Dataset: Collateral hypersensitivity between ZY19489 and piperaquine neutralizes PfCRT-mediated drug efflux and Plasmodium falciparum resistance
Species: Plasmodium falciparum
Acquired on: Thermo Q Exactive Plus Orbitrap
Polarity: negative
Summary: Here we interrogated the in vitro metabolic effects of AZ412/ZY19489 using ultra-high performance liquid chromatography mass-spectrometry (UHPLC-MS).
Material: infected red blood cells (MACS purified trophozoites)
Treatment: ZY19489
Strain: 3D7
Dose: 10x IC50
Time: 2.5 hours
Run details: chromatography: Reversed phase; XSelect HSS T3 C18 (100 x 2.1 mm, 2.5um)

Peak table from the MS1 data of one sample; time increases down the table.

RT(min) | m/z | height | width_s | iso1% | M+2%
17.80 | 302.162 | 6.2e4 | 10 | - | -
17.80 | 367.155 | 5.8e4 | 5 | - | -
17.81 | 270.136 | 1.2e5 | 6 | - | -
17.81 | 502.180 | 9.2e4 | 4 | 24 | 33
17.82 | 441.335 | 3.7e5 | 6 | 24 | -
17.82 | 278.117 | 1.1e5 | 6 | - | -
17.82 | 287.167 | 8.6e4 | 6 | - | -
17.83 | 288.163 | 4.1e5 | 6 | - | -
17.83 | 439.283 | 3.5e5 | 5 | 26 | -
17.83 | 346.186 | 2.7e5 | 8 | 14 | -
17.83 | 385.272 | 2.4e5 | 6 | 21 | -
17.83 | 403.173 | 2.3e5 | 8 | 13 | -
17.83 | 386.256 | 1.8e5 | 7 | 19 | -
17.83 | 439.320 | 1.8e5 | 10 | 30 | -
17.83 | 366.141 | 1.4e5 | 8 | - | -
17.83 | 459.309 | 1.3e5 | 7 | 25 | -
17.83 | 523.340 | 1.2e5 | 7 | 31 | -
17.83 | 290.159 | 1.0e5 | 6 | 14 | -
17.83 | 416.190 | 7.7e4 | 9 | - | -
17.83 | 511.340 | 7.2e4 | 7 | - | -
17.83 | 456.345 | 6.6e4 | 6 | - | -
17.83 | 399.252 | 5.9e4 | 8 | - | -
17.83 | 462.298 | 5.9e4 | 5 | 29 | -
17.84 | 360.163 | 5.4e5 | 7 | 12 | 3
17.84 | 359.166 | 3.9e5 | 7 | 9 | 17
17.84 | 473.325 | 2.0e5 | 8 | 25 | -
17.84 | 413.304 | 1.7e5 | 6 | - | -
17.84 | 345.190 | 1.3e5 | 8 | - | -
17.84 | 400.235 | 1.3e5 | 8 | 24 | -
17.84 | 609.324 | 1.3e5 | 5 | - | -
17.84 | 567.308 | 1.1e5 | 5 | 30 | 17
17.84 | 332.162 | 9.9e4 | 5 | 32 | -
17.84 | 358.170 | 9.3e4 | 7 | - | -
17.84 | 466.330 | 8.0e4 | 5 | 25 | -
17.84 | 452.315 | 7.8e4 | 5 | 49 | 34
17.84 | 454.329 | 6.6e4 | 8 | 29 | -
17.84 | 334.167 | 6.6e4 | 8 | - | -
17.84 | 289.214 | 6.4e4 | 11 | - | -
17.84 | 332.160 | 6.3e4 | 6 | - | -
17.84 | 467.278 | 6.0e4 | 5 | - | -
17.85 | 610.320 | 2.8e5 | 6 | - | -
17.85 | 611.316 | 2.6e5 | 6 | 28 | -
17.85 | 404.170 | 2.6e5 | 8 | 12 | -
17.85 | 525.356 | 2.0e5 | 7 | 29 | -
17.85 | 262.122 | 9.7e4 | 6 | - | -
17.85 | 467.314 | 9.5e4 | 7 | 20 | -
17.85 | 372.904 | 9.1e4 | 64 | - | -
17.85 | 256.120 | 9.0e4 | 6 | - | -
17.85 | 483.309 | 6.9e4 | 7 | - | -
17.85 | 324.123 | 6.8e4 | 6 | - | -
17.85 | 509.325 | 6.7e4 | 7 | - | -
17.85 | 413.311 | 6.4e4 | 7 | - | -
17.86 | 424.092 | 4.2e5 | 8 | 15 | -
17.86 | 330.178 | 4.2e5 | 10 | - | -
17.86 | 374.178 | 9.0e4 | 6 | - | -
17.86 | 566.313 | 7.9e4 | 5 | - | -
17.86 | 495.309 | 5.9e4 | 6 | - | -
17.86 | 276.055 | 5.8e4 | 107 | - | -
17.86 | 257.151 | 5.8e4 | 7 | - | -
17.86 | 373.182 | 5.7e4 | 7 | - | -
17.87 | 527.408 | 1.7e5 | 5 | 34 | -
17.87 | 566.456 | 1.4e5 | 7 | 33 | -
17.87 | 522.356 | 1.2e5 | 5 | 30 | -
17.87 | 471.345 | 1.0e5 | 6 | 32 | -
17.87 | 401.178 | 8.1e4 | 10 | - | -
17.89 | 471.309 | 2.5e5 | 7 | 29 | -
17.89 | 402.175 | 8.8e4 | 10 | - | -
17.89 | 415.194 | 6.7e4 | 9 | - | -
17.90 | 457.330 | 1.3e5 | 8 | 26 | -
17.90 | 437.304 | 8.8e4 | 6 | 26 | -
17.90 | 469.366 | 5.6e4 | 11 | - | -
17.91 | 405.284 | 1.7e5 | 7 | 14 | 37
17.92 | 406.281 | 3.4e5 | 7 | 19 | -
17.92 | 296.260 | 1.2e5 | 7 | 19 | -
17.93 | 306.193 | 1.4e5 | 19 | - | -
17.93 | 275.075 | 7.6e4 | 6 | - | -
17.94 | 253.157 | 4.8e5 | 13 | 14 | -
17.94 | 507.346 | 2.5e5 | 7 | 29 | 5
17.94 | 273.191 | 8.1e4 | 12 | - | -
17.95 | 423.288 | 1.1e5 | 10 | 26 | -
17.97 | 398.033 | 1.0e5 | 6 | - | -
17.97 | 316.170 | 7.4e4 | 9 | 20 | 30
17.98 | 308.128 | 4.8e5 | 7 | 14 | 33
17.98 | 370.223 | 2.1e5 | 8 | 18 | -
17.98 | 321.155 | 1.6e5 | 6 | 12 | -
17.98 | 369.226 | 1.0e5 | 7 | 17 | 38
17.98 | 335.218 | 8.4e4 | 8 | - | -
17.98 | 284.152 | 8.4e4 | 15 | 16 | -
17.98 | 335.147 | 7.9e4 | 7 | - | -
17.99 | 318.156 | 1.1e5 | 15 | 14 | 73
17.99 | 326.216 | 1.1e5 | 7 | 20 | -
17.99 | 488.289 | 7.4e4 | 5 | 24 | -
18.00 | 264.162 | 2.3e5 | 7 | 16 | -
18.00 | 324.183 | 1.9e5 | 7 | 18 | -
18.00 | 298.167 | 1.7e5 | 16 | 15 | -
18.00 | 356.282 | 6.0e4 | 8 | - | -
18.02 | 262.039 | 4.8e5 | 8 | - | -
18.02 | 301.214 | 2.5e5 | 17 | 16 | -
18.02 | 252.089 | 5.8e4 | 5 | - | -
18.03 | 385.309 | 5.2e5 | 9 | 23 | 2
18.03 | 307.042 | 9.4e4 | 26 | - | -
18.04 | 260.046 | 1.1e5 | 108 | - | -
18.05 | 342.230 | 4.8e5 | 9 | 19 | -
18.05 | 282.173 | 4.2e5 | 19 | 17 | -
18.05 | 263.035 | 3.4e5 | 75 | - | -
18.05 | 261.043 | 3.2e5 | 64 | - | -
18.05 | 293.141 | 1.7e5 | 6 | 17 | -
18.05 | 306.046 | 1.6e5 | 26 | - | -
18.05 | 305.050 | 1.3e5 | 27 | - | -
18.05 | 509.362 | 7.9e4 | 7 | 27 | -
18.05 | 318.185 | 7.4e4 | 6 | 27 | 29
18.05 | 415.319 | 6.8e4 | 23 | - | -
18.10 | 282.245 | 1.2e5 | 7 | 18 | -
18.10 | 342.194 | 6.3e4 | 19 | - | -
18.11 | 310.240 | 7.8e4 | 7 | 19 | -
18.11 | 278.162 | 6.7e4 | 9 | - | -
18.11 | 332.176 | 6.3e4 | 7 | - | -
18.12 | 340.250 | 7.3e4 | 7 | - | -
18.12 | 279.209 | 5.8e4 | 22 | - | -
18.12 | 265.128 | 5.6e4 | 23 | - | -
18.13 | 404.288 | 7.6e4 | 5 | - | -
18.13 | 328.287 | 7.5e4 | 7 | 20 | -
18.13 | 383.293 | 7.4e4 | 46 | 25 | -
18.13 | 382.259 | 7.2e4 | 5 | - | -
18.13 | 291.172 | 6.2e4 | 6 | - | -
18.15 | 329.246 | 1.3e5 | 11 | - | -
18.15 | 260.151 | 1.3e5 | 10 | - | -
18.15 | 357.241 | 1.1e5 | 16 | 22 | -
18.15 | 362.273 | 6.8e4 | 6 | - | -
18.15 | 257.140 | 5.4e4 | 6 | - | -
18.16 | 316.177 | 3.7e5 | 6 | 15 | -
18.16 | 326.235 | 1.5e5 | 10 | 21 | -
18.16 | 345.277 | 7.0e4 | 8 | - | -
18.17 | 517.424 | 1.1e5 | 5 | 27 | -
18.17 | 527.408 | 7.4e4 | 8 | 29 | -
18.18 | 388.293 | 1.7e5 | 7 | 17 | 93
18.18 | 511.413 | 1.7e5 | 6 | 30 | -
18.18 | 254.177 | 1.2e5 | 12 | - | -
18.18 | 568.508 | 1.1e5 | 5 | 31 | -
18.18 | 541.424 | 9.2e4 | 5 | 29 | -
18.18 | 459.293 | 9.1e4 | 6 | - | -
18.18 | 482.207 | 8.6e4 | 7 | - | -
18.18 | 352.248 | 7.7e4 | 9 | - | -
18.18 | 304.177 | 7.1e4 | 9 | - | -
18.18 | 460.289 | 6.8e4 | 8 | - | -
18.18 | 601.187 | 6.7e4 | 7 | 67 | -
18.19 | 366.264 | 4.8e5 | 8 | 20 | -
18.19 | 317.209 | 2.8e5 | 7 | 18 | -
18.19 | 299.271 | 2.7e5 | 9 | 19 | -
18.19 | 339.182 | 2.3e5 | 6 | 22 | -
18.19 | 404.301 | 1.4e5 | 7 | 21 | -
18.19 | 584.539 | 1.3e5 | 6 | 36 | -
18.19 | 319.139 | 1.3e5 | 5 | - | -
18.19 | 318.193 | 1.1e5 | 8 | - | -
18.19 | 542.455 | 1.1e5 | 5 | 39 | -
18.19 | 330.266 | 8.2e4 | 8 | - | -
18.19 | 403.305 | 7.1e4 | 6 | - | -
18.19 | 529.424 | 6.6e4 | 8 | 30 | -
18.19 | 526.460 | 6.5e4 | 5 | 33 | -
18.19 | 360.241 | 6.4e4 | 18 | - | -
18.19 | 499.450 | 5.7e4 | 6 | - | -
18.20 | 351.266 | 4.8e5 | 6 | 23 | -
18.20 | 443.387 | 2.3e5 | 7 | 25 | -
18.20 | 285.259 | 1.5e5 | 8 | - | -
18.20 | 257.188 | 1.4e5 | 9 | 15 | -
18.20 | 591.510 | 1.4e5 | 5 | 34 | -
18.20 | 353.050 | 1.4e5 | 5 | 20 | -
18.20 | 321.154 | 1.4e5 | 5 | - | -
18.20 | 403.232 | 1.2e5 | 5 | - | -
18.20 | 514.460 | 1.1e5 | 5 | 27 | -
18.20 | 344.282 | 1.1e5 | 6 | - | -
18.20 | 399.204 | 1.1e5 | 6 | 29 | -
18.20 | 543.439 | 9.4e4 | 5 | 34 | -
18.20 | 320.158 | 7.1e4 | 6 | - | -
18.20 | 318.142 | 6.3e4 | 5 | - | -
18.20 | 418.277 | 5.9e4 | 6 | - | -
18.20 | 285.254 | 5.9e4 | 6 | - | -
18.20 | 432.220 | 5.9e4 | 6 | - | -
18.20 | 624.450 | 5.5e4 | 5 | - | -
18.21 | 348.165 | 5.6e5 | 8 | 13 | 5
18.21 | 347.205 | 2.7e5 | 6 | - | -
18.21 | 527.444 | 2.5e5 | 5 | 30 | -
18.21 | 404.228 | 2.1e5 | 6 | 17 | -
18.21 | 485.361 | 1.2e5 | 5 | - | -
18.21 | 653.561 | 1.1e5 | 5 | 40 | -
18.21 | 541.351 | 9.0e4 | 5 | 31 | -
18.21 | 541.387 | 9.0e4 | 4 | - | -
18.21 | 278.154 | 6.9e4 | 6 | - | -
18.21 | 255.125 | 6.7e4 | 5 | - | -
18.21 | 399.288 | 5.9e4 | 7 | - | -
18.22 | 289.214 | 3.1e5 | 8 | 13 | -
18.22 | 347.169 | 2.7e5 | 8 | 14 | 28
18.22 | 485.325 | 1.8e5 | 5 | 31 | -
18.22 | 284.250 | 9.2e4 | 7 | 27 | -
18.22 | 522.356 | 1.0e5 | 5 | - | -
18.22 | 346.283 | 9.9e4 | 5 | - | -
18.22 | 414.299 | 5.6e4 | 9 | - | -
18.23 | 466.294 | 2.7e5 | 5 | 25 | -
18.23 | 471.346 | 1.8e5 | 5 | 24 | -
18.23 | 466.330 | 1.6e5 | 5 | 29 | -
18.23 | 497.434 | 1.4e5 | 9 | 32 | -
18.23 | 508.414 | 1.1e5 | 6 | 39 | -
18.24 | 274.167 | 5.3e5 | 7 | 15 | -
18.24 | 268.193 | 1.9e5 | 7 | 17 | -
18.24 | 447.299 | 1.3e5 | 5 | 23 | -
18.24 | 338.271 | 9.3e4 | 10 | 20 | -
18.24 | 398.178 | 9.2e4 | 7 | - | -
18.24 | 399.174 | 9.1e4 | 7 | - | -
18.24 | 342.172 | 7.5e4 | 7 | - | -
18.24 | 259.123 | 7.5e4 | 5 | - | -
18.25 | 264.138 | 8.6e4 | 6 | - | -
18.26 | 565.461 | 1.7e5 | 7 | 37 | -
18.27 | 312.183 | 4.7e5 | 7 | 18 | -
18.27 | 314.271 | 6.6e4 | 9 | - | -
18.28 | 355.261 | 1.3e5 | 10 | 21 | -
18.28 | 297.183 | 9.5e4 | 12 | - | -
18.28 | 316.170 | 9.3e4 | 5 | - | -
18.28 | 383.257 | 7.8e4 | 7 | - | -
18.28 | 329.171 | 6.8e4 | 5 | - | -
18.29 | 270.208 | 1.3e5 | 5 | 15 | -
18.30 | 279.144 | 7.9e4 | 5 | - | -
18.31 | 533.395 | 6.8e4 | 9 | - | -
18.32 | 468.309 | 2.0e5 | 5 | 28 | -
18.32 | 404.170 | 2.0e5 | 9 | 14 | -
18.33 | 330.178 | 3.3e5 | 14 | - | -
18.33 | 439.320 | 2.4e5 | 6 | 26 | -
18.33 | 469.293 | 2.1e5 | 6 | 25 | -
18.33 | 298.944 | 2.0e5 | 5 | - | -
18.33 | 400.272 | 1.9e5 | 5 | 22 | -
18.33 | 386.256 | 1.5e5 | 8 | - | -
18.33 | 511.413 | 1.5e5 | 7 | - | -
18.33 | 453.279 | 1.4e5 | 5 | - | -
18.33 | 366.141 | 1.3e5 | 13 | - | -
18.33 | 539.335 | 1.2e5 | 7 | 29 | -
18.33 | 256.229 | 8.6e4 | 9 | - | -
18.33 | 454.329 | 7.8e4 | 8 | - | -
18.33 | 425.096 | 7.2e4 | 8 | - | -
18.33 | 481.293 | 6.0e4 | 7 | - | -
18.34 | 480.346 | 5.0e5 | 5 | 29 | -
18.34 | 525.356 | 4.3e5 | 6 | 26 | -
18.34 | 457.329 | 2.0e5 | 6 | 30 | -
18.34 | 566.456 | 1.2e5 | 8 | 33 | -
18.34 | 400.235 | 1.0e5 | 12 | - | -
18.34 | 497.325 | 9.3e4 | 7 | 30 | -
18.34 | 513.283 | 9.0e4 | 5 | 29 | -
18.34 | 452.315 | 6.4e4 | 9 | - | -
18.35 | 284.151 | 2.3e5 | 6 | 12 | -
18.35 | 413.308 | 1.1e5 | 6 | - | -
18.35 | 493.330 | 1.1e5 | 9 | 34 | -
18.35 | 439.284 | 9.8e4 | 8 | 29 | -
18.35 | 358.170 | 9.6e4 | 8 | - | -
18.35 | 459.309 | 8.7e4 | 7 | - | -
18.35 | 436.320 | 7.0e4 | 6 | 28 | -
18.35 | 261.171 | 6.9e4 | 9 | - | -
18.35 | 513.356 | 5.5e4 | 19 | - | -
18.36 | 567.308 | 1.6e5 | 5 | 33 | 32
18.36 | 511.340 | 1.5e5 | 6 | 28 | -
18.36 | 609.324 | 1.4e5 | 6 | - | -
18.36 | 566.313 | 1.3e5 | 5 | - | -
18.36 | 484.340 | 1.2e5 | 7 | - | -
18.36 | 309.152 | 9.7e4 | 13 | - | -
18.36 | 454.285 | 7.9e4 | 4 | - | -
18.36 | 449.305 | 7.3e4 | 6 | - | -
18.36 | 436.221 | 5.7e4 | 8 | - | -
18.36 | 543.367 | 5.5e4 | 9 | - | -
18.37 | 360.163 | 5.2e5 | 8 | 13 | -
18.37 | 424.093 | 4.5e5 | 9 | - | -
18.37 | 443.315 | 4.3e5 | 6 | 28 | -
18.37 | 471.309 | 4.1e5 | 5 | 23 | -
18.37 | 359.166 | 4.1e5 | 8 | 12 | 16
18.37 | 610.320 | 3.6e5 | 6 | - | -
18.37 | 611.315 | 3.6e5 | 6 | 29 | -
18.37 | 485.325 | 2.2e5 | 6 | 25 | -
18.37 | 473.325 | 2.0e5 | 9 | 26 | -
18.37 | 403.173 | 2.0e5 | 9 | - | -
18.37 | 540.367 | 1.9e5 | 6 | 34 | -
18.37 | 485.342 | 1.6e5 | 6 | 25 | -
18.37 | 524.372 | 1.6e5 | 8 | 31 | -
18.37 | 499.304 | 1.6e5 | 7 | - | -
18.37 | 374.178 | 1.1e5 | 8 | - | -
18.37 | 482.361 | 1.1e5 | 7 | 40 | -
18.37 | 262.122 | 1.0e5 | 6 | - | -
18.37 | 324.123 | 9.7e4 | 7 | - | -
18.37 | 537.356 | 8.9e4 | 11 | - | -
18.37 | 724.416 | 8.9e4 | 6 | 39 | -
18.37 | 553.351 | 8.5e4 | 6 | - | -
18.37 | 538.351 | 8.5e4 | 7 | - | -
18.37 | 373.182 | 8.0e4 | 8 | - | -
18.37 | 541.351 | 8.0e4 | 11 | - | -
18.37 | 402.176 | 7.9e4 | 9 | - | -
18.37 | 483.309 | 6.7e4 | 10 | - | -
18.37 | 499.340 | 6.4e4 | 7 | - | -
18.37 | 495.310 | 5.9e4 | 11 | - | -
18.37 | 625.331 | 5.7e4 | 6 | - | -
18.38 | 434.304 | 4.1e5 | 7 | 26 | -
18.38 | 452.268 | 3.6e5 | 5 | 20 | -
18.38 | 322.134 | 2.4e5 | 12 | - | -
18.38 | 470.325 | 2.4e5 | 7 | 29 | -
18.38 | 526.388 | 1.9e5 | 8 | 41 | -
18.38 | 529.350 | 9.8e4 | 8 | 28 | -
18.38 | 441.299 | 6.6e4 | 20 | - | -
18.38 | 415.211 | 5.8e4 | 8 | - | -
18.38 | 510.356 | 5.6e4 | 7 | - | -
18.39 | 495.346 | 2.0e5 | 8 | 28 | -
18.39 | 451.320 | 1.8e5 | 5 | 28 | -
18.40 | 510.393 | 9.9e4 | 9 | 35 | -
18.40 | 512.372 | 8.4e4 | 10 | - | -
18.40 | 415.194 | 7.3e4 | 10 | - | -
18.40 | 416.190 | 6.6e4 | 10 | - | -
18.41 | 399.361 | 9.8e4 | 7 | 23 | -
18.42 | 274.167 | 5.2e5 | 8 | 14 | -
18.42 | 303.194 | 1.3e5 | 8 | - | -
18.42 | 489.296 | 1.2e5 | 5 | 25 | -
18.42 | 364.197 | 1.1e5 | 5 | - | -
18.42 | 538.388 | 8.5e4 | 9 | - | -
18.42 | 364.161 | 6.6e4 | 5 | - | -
18.44 | 523.341 | 3.4e5 | 11 | 29 | -
18.44 | 338.271 | 3.2e5 | 7 | 21 | -
18.44 | 481.330 | 1.6e5 | 9 | 25 | -
18.44 | 555.331 | 7.7e4 | 5 | - | -
18.44 | 336.150 | 6.5e4 | 5 | - | -
18.44 | 555.367 | 6.3e4 | 9 | - | -
18.44 | 344.194 | 5.6e4 | 5 | - | -
18.45 | 345.190 | 5.0e5 | 6 | 12 | 29
18.45 | 483.346 | 1.2e5 | 5 | - | -
18.45 | 255.172 | 1.1e5 | 10 | - | -
18.45 | 322.165 | 7.2e4 | 5 | - | -
18.45 | 430.205 | 6.8e4 | 5 | - | -
18.47 | 402.213 | 5.4e5 | 5 | 16 | -
18.47 | 441.335 | 4.5e5 | 6 | 24 | -
18.47 | 295.204 | 2.5e5 | 6 | 15 | -
18.47 | 401.216 | 2.5e5 | 5 | - | -
18.47 | 522.357 | 2.2e5 | 6 | 23 | -
18.47 | 301.214 | 1.8e5 | 19 | 17 | -
18.47 | 328.287 | 1.8e5 | 7 | 18 | -
18.47 | 453.444 | 1.7e5 | 9 | 33 | -
18.47 | 389.289 | 1.6e5 | 7 | - | -
18.47 | 593.383 | 1.5e5 | 4 | 35 | -
18.47 | 455.351 | 1.4e5 | 5 | 25 | -
18.47 | 252.198 | 1.4e5 | 6 | - | -
18.47 | 358.278 | 1.3e5 | 5 | - | -
18.47 | 468.346 | 8.8e4 | 17 | 25 | -
18.47 | 271.167 | 8.7e4 | 5 | - | -
18.47 | 260.188 | 8.4e4 | 7 | - | -
18.47 | 294.133 | 8.3e4 | 20 | - | -
18.47 | 278.154 | 6.9e4 | 5 | - | -
18.47 | 356.282 | 6.7e4 | 6 | - | -
18.47 | 360.202 | 5.6e4 | 7 | - | -
18.48 | 390.286 | 3.2e5 | 7 | 20 | -
18.48 | 525.410 | 1.5e5 | 4 | 37 | -
18.48 | 313.121 | 1.1e5 | 5 | - | -
18.48 | 497.361 | 1.0e5 | 23 | - | -
18.49 | 331.179 | 7.4e4 | 5 | - | -
18.50 | 481.311 | 2.8e5 | 5 | 26 | -
18.50 | 369.277 | 1.4e5 | 7 | 24 | -
18.50 | 411.180 | 7.5e4 | 9 | - | -
18.50 | 480.315 | 7.0e4 | 5 | - | -
18.51 | 468.310 | 3.4e5 | 5 | 25 | -
18.51 | 286.203 | 2.0e5 | 8 | 17 | -
18.51 | 260.151 | 1.8e5 | 14 | - | -
18.51 | 286.240 | 1.5e5 | 10 | 17 | -
18.51 | 452.315 | 1.3e5 | 6 | 19 | -
18.51 | 285.183 | 1.2e5 | 13 | - | -
18.51 | 340.287 | 1.1e5 | 6 | - | -
18.51 | 406.281 | 1.0e5 | 7 | - | -
18.51 | 277.133 | 9.3e4 | 4 | - | -
18.51 | 495.419 | 8.1e4 | 6 | 33 | -
18.51 | 267.172 | 8.1e4 | 16 | - | -
18.51 | 506.362 | 8.1e4 | 6 | - | -
18.51 | 412.176 | 6.6e4 | 8 | - | -
18.51 | 287.162 | 6.3e4 | 6 | - | -
18.51 | 327.267 | 6.3e4 | 6 | - | -
18.51 | 405.284 | 6.2e4 | 7 | - | -
18.51 | 269.089 | 6.0e4 | 16 | - | -
18.51 | 400.308 | 5.7e4 | 8 | - | -
18.52 | 301.178 | 5.7e5 | 6 | 15 | -
18.52 | 251.177 | 1.6e5 | 6 | 15 | -
18.52 | 385.183 | 1.3e5 | 6 | - | -
18.52 | 304.178 | 1.2e5 | 10 | - | -
18.52 | 344.168 | 1.0e5 | 7 | - | -
18.52 | 313.178 | 8.3e4 | 5 | - | -
18.52 | 314.162 | 6.6e4 | 10 | - | -
18.53 | 354.266 | 1.7e5 | 9 | 20 | -
18.53 | 293.188 | 1.4e5 | 6 | - | -
18.53 | 345.196 | 1.3e5 | 6 | - | -
18.53 | 386.179 | 1.2e5 | 7 | - | -
18.53 | 343.171 | 8.0e4 | 7 | - | -
18.53 | 388.197 | 6.3e4 | 5 | - | -
18.54 | 282.949 | 2.1e5 | 4 | - | -
18.54 | 536.372 | 2.1e5 | 6 | 33 | -
18.54 | 262.182 | 1.2e5 | 5 | - | -
18.54 | 421.309 | 8.7e4 | 5 | - | -
18.54 | 350.181 | 7.0e4 | 5 | - | -
18.54 | 520.377 | 5.6e4 | 4 | - | -
18.57 | 509.325 | 1.7e5 | 5 | 28 | -
18.57 | 417.224 | 6.6e4 | 6 | - | -
18.58 | 298.168 | 2.6e5 | 5 | 16 | -
18.58 | 352.178 | 1.4e5 | 7 | 19 | -
18.58 | 438.288 | 1.1e5 | 5 | - | -
18.58 | 299.199 | 7.1e4 | 21 | - | -
